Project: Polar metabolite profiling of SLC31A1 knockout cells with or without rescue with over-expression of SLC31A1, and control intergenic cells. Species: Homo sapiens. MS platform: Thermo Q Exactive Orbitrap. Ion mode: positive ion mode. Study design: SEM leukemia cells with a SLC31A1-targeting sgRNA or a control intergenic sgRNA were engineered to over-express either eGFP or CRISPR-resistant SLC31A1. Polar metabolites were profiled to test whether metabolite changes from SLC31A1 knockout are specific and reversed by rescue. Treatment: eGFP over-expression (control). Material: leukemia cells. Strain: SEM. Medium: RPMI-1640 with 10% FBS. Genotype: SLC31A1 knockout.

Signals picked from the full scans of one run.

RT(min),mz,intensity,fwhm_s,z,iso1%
1.41,142.097,3.1e6,6,-,-
1.41,150.103,3.0e6,6,-,-
1.41,116.082,2.9e6,6,-,-
1.41,165.077,2.9e6,6,-,-
1.41,123.066,2.8e6,6,-,-
1.41,102.066,2.8e6,6,-,-
1.41,178.109,2.8e6,6,-,-
1.41,99.055,2.7e6,6,-,-
1.41,177.113,2.7e6,6,-,-
1.41,191.093,2.7e6,6,-,-
1.41,144.113,2.7e6,6,-,-
1.41,206.104,2.6e6,6,-,-
1.41,202.109,2.6e6,6,1,13
1.41,148.087,2.6e6,6,-,-
1.41,184.108,2.5e6,6,-,-
1.41,209.103,2.4e6,6,-,-
1.41,153.113,2.4e6,11,-,-
1.41,182.092,2.3e6,6,-,-
1.41,205.108,2.3e6,6,-,-
1.41,158.092,2.3e6,6,-,-
1.41,164.082,2.3e6,6,-,-
1.41,183.088,2.3e6,6,-,-
1.41,211.119,2.2e6,6,-,-
1.41,183.124,2.2e6,6,-,-
1.41,195.088,2.2e6,6,-,-
1.41,153.077,2.2e6,6,-,-
1.41,176.093,2.2e6,6,-,-
1.41,217.120,2.1e6,6,-,-
1.41,89.071,2.0e6,6,-,-
1.41,195.124,2.0e6,6,-,-
1.41,142.061,2.0e6,6,-,-
1.41,144.077,2.0e6,6,-,-
1.41,223.119,2.0e6,6,-,-
1.41,232.119,1.9e6,6,-,-
1.41,172.108,1.9e6,6,-,-
1.41,111.055,1.9e6,6,-,-
1.41,168.077,1.8e6,6,-,-
1.41,218.104,1.8e6,6,-,-
1.41,236.114,1.8e6,6,-,-
1.41,192.124,1.8e6,6,-,-
1.41,188.093,1.8e6,13,-,-
1.41,143.081,1.8e6,6,-,-
1.41,129.102,1.8e6,6,-,-
1.41,141.066,1.7e6,6,-,-
1.41,87.055,1.7e6,10,-,-
1.41,234.135,1.7e6,6,-,-
1.41,204.124,1.7e6,6,-,-
1.41,196.108,1.6e6,6,-,-
1.41,189.113,1.6e6,6,-,-
1.41,185.103,1.6e6,6,-,-
1.41,222.135,1.6e6,6,-,-
1.41,178.097,1.6e6,6,-,-
1.41,216.124,1.6e6,6,-,-
1.41,124.051,1.5e6,6,-,-
1.41,101.107,1.5e6,6,-,-
1.41,129.066,1.5e6,6,-,-
1.41,171.088,1.5e6,6,-,-
1.41,180.113,1.5e6,6,-,-
1.41,224.114,1.5e6,6,-,-
1.41,161.082,1.4e6,10,-,-
1.41,74.096,1.4e6,31,-,-
1.41,247.130,1.4e6,6,-,-
1.41,75.055,1.4e6,6,-,-
1.41,156.113,1.4e6,6,-,-
1.41,199.119,1.4e6,6,-,-
1.41,222.099,1.4e6,6,-,-
1.41,259.130,1.4e6,6,-,-
1.41,113.082,1.3e6,6,-,-
1.41,246.135,1.3e6,6,-,-
1.41,182.104,1.3e6,6,-,-
1.41,250.130,1.3e6,6,-,-
1.41,109.076,1.3e6,6,-,-
1.41,219.124,1.3e6,6,-,-
1.41,238.130,1.3e6,6,-,-
1.41,99.092,1.3e6,8,-,-
1.41,187.098,1.3e6,6,-,-
1.41,150.066,1.3e6,6,-,-
1.41,134.071,1.3e6,6,-,-
1.41,210.098,1.3e6,6,-,-
1.41,227.114,1.2e6,6,-,-
1.41,100.051,1.2e6,6,-,-
1.41,196.119,1.2e6,6,-,-
1.41,198.099,1.2e6,6,-,-
1.41,146.092,1.2e6,6,-,-
1.41,155.081,1.2e6,6,-,-
1.41,233.114,1.1e6,6,-,-
1.41,186.087,1.1e6,6,-,-
1.41,180.088,1.1e6,6,-,-
1.41,114.103,1.1e6,6,-,-
1.41,245.115,1.1e6,6,-,-
1.41,157.097,1.1e6,6,-,-
1.41,177.077,1.1e6,10,-,-
1.41,192.088,1.1e6,6,-,-
1.41,235.130,1.1e6,6,-,-
1.41,221.103,1.1e6,6,-,-
1.41,194.092,1.1e6,6,-,-
1.41,261.146,1.1e6,6,-,-
1.41,225.135,1.1e6,6,-,-
1.41,141.102,1.1e6,6,-,-
1.41,152.093,1.0e6,6,-,-
